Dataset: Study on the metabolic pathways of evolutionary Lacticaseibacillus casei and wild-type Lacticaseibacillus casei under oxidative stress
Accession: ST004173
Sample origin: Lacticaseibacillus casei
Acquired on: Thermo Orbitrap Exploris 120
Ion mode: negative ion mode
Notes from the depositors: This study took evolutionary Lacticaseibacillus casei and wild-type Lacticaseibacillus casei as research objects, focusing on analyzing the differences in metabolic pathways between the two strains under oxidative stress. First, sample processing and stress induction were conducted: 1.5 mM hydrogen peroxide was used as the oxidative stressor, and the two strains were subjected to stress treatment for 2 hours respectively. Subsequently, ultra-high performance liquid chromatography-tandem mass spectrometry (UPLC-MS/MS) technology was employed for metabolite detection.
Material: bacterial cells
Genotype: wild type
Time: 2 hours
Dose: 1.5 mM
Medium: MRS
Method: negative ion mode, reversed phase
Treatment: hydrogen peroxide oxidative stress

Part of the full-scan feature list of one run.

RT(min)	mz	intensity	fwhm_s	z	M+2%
3.01	726.8224	1.4e6	2	2	-
3.01	655.3065	4.5e5	3	-	-
3.01	776.3595	4.3e5	2	1	-
3.01	632.3053	1.4e6	3	1	-
3.01	821.3503	1.4e6	2	2	-
3.01	805.3503	5.5e5	3	1	-
3.02	798.3639	1.4e6	2	1	11
3.02	904.4182	1.3e6	2	1	15
3.02	797.4172	1.0e6	2	1	16
3.02	579.1905	1.0e6	2	-	-
3.02	948.9287	8.8e5	3	2	-
3.02	355.1986	7.6e5	2	-	-
3.02	971.9317	6.7e5	3	2	-
3.02	300.1929	6.1e5	3	-	-
3.02	796.8460	5.3e5	2	2	-
3.02	667.3065	4.6e5	3	-	-
3.02	350.1358	4.4e5	2	-	-
3.02	509.1657	4.3e5	3	-	-
3.02	734.3486	2.9e6	2	1	9
3.02	936.4079	2.8e6	2	1	15
3.02	451.6290	2.3e6	2	2	-
3.02	904.2657	1.8e6	2	1	16
3.02	283.1201	1.1e6	2	-	-
3.02	688.3169	7.5e5	2	-	-
3.02	866.4018	6.2e5	2	-	-
3.02	669.3217	5.1e5	2	-	-
3.02	718.8260	4.2e5	2	-	-
3.03	302.1359	2.2e6	2	1	-
3.03	809.3813	1.0e6	2	1	-
3.03	302.1623	8.5e5	2	-	-
3.03	454.2671	5.5e5	3	-	-
3.03	764.3596	4.2e5	2	-	-
3.03	321.1093	2.1e6	2	1	-
3.03	275.1038	1.5e6	2	1	-
3.03	893.3826	9.4e5	2	1	27
3.03	609.6668	6.8e5	3	2	-
3.03	730.2544	5.5e5	2	1	-
3.03	380.1461	4.9e5	2	-	-
3.03	357.2144	4.6e5	2	-	-
3.04	585.2710	8.3e5	2	-	-
3.04	545.1295	6.1e5	2	-	-
3.04	973.4490	5.9e5	2	1	-
3.04	500.2352	5.7e5	2	-	-
3.04	540.2791	4.6e5	3	-	-
3.04	308.1253	4.1e5	3	-	-
3.04	422.1568	1.8e6	2	1	-
3.04	677.2898	1.6e6	3	-	-
3.05	751.8310	1.3e6	2	2	-
3.05	484.2056	6.8e5	2	-	-
3.05	385.2092	6.2e5	3	-	-
3.05	767.3701	5.0e5	2	-	-
3.05	790.3381	4.9e5	4	1	-
3.05	851.4393	2.3e6	2	1	13
3.05	245.1144	1.9e6	2	1	-
3.05	734.3117	1.4e6	2	1	-
3.05	373.1729	1.2e6	3	1	-
3.05	308.1384	6.2e5	2	-	-
3.05	335.1358	4.8e5	2	-	-
3.05	832.8505	4.2e5	5	-	-
3.05	754.2876	1.6e6	2	2	-
3.05	341.1829	1.5e6	3	1	-
3.05	543.2424	1.3e6	3	1	-
3.05	302.1723	1.2e6	2	-	-
3.05	215.1038	1.1e6	2	-	-
3.05	762.3074	1.1e6	2	1	-
3.05	654.1908	8.3e5	3	2	-
3.05	528.2796	6.4e5	2	-	-
3.05	930.4472	5.3e5	2	1	-
3.05	516.2307	4.2e5	2	-	-
3.06	258.1460	2.0e6	2	1	-
3.06	830.3872	7.0e5	2	2	-
3.06	678.2931	5.8e5	3	-	-
3.06	527.2846	5.6e5	2	-	-
3.06	995.4446	5.5e5	2	1	-
3.06	810.3655	5.4e5	2	1	-
3.06	654.3103	4.8e5	2	-	-
3.06	360.1413	4.5e5	2	-	-
3.06	775.3463	4.2e5	2	-	-
3.06	691.2796	1.3e6	2	1	-
3.06	628.2961	9.4e5	4	-	-
3.06	251.1039	9.3e5	2	-	-
3.06	596.3055	8.6e5	2	1	-
3.06	421.1850	7.7e5	2	-	-
3.06	805.3873	6.2e5	2	-	-
3.06	590.2495	6.1e5	2	1	-
3.06	594.2894	5.9e5	4	1	-
3.06	862.3690	5.1e5	3	1	-
3.07	552.2792	2.8e6	2	1	-
3.07	613.2958	2.6e6	2	1	-
3.07	525.2683	1.9e6	3	1	-
3.07	783.3455	1.6e6	2	2	-
3.07	470.1906	1.0e6	2	1	-
3.07	573.2512	6.9e5	3	1	-
3.07	399.1524	4.2e5	3	-	-
3.07	598.2844	1.6e6	3	1	-
3.07	350.1358	1.2e6	2	1	-
3.07	298.1410	1.1e6	2	1	-
3.07	341.1466	1.1e6	4	1	-
3.07	715.3276	9.4e5	2	1	-
3.07	559.2741	9.2e5	2	-	-
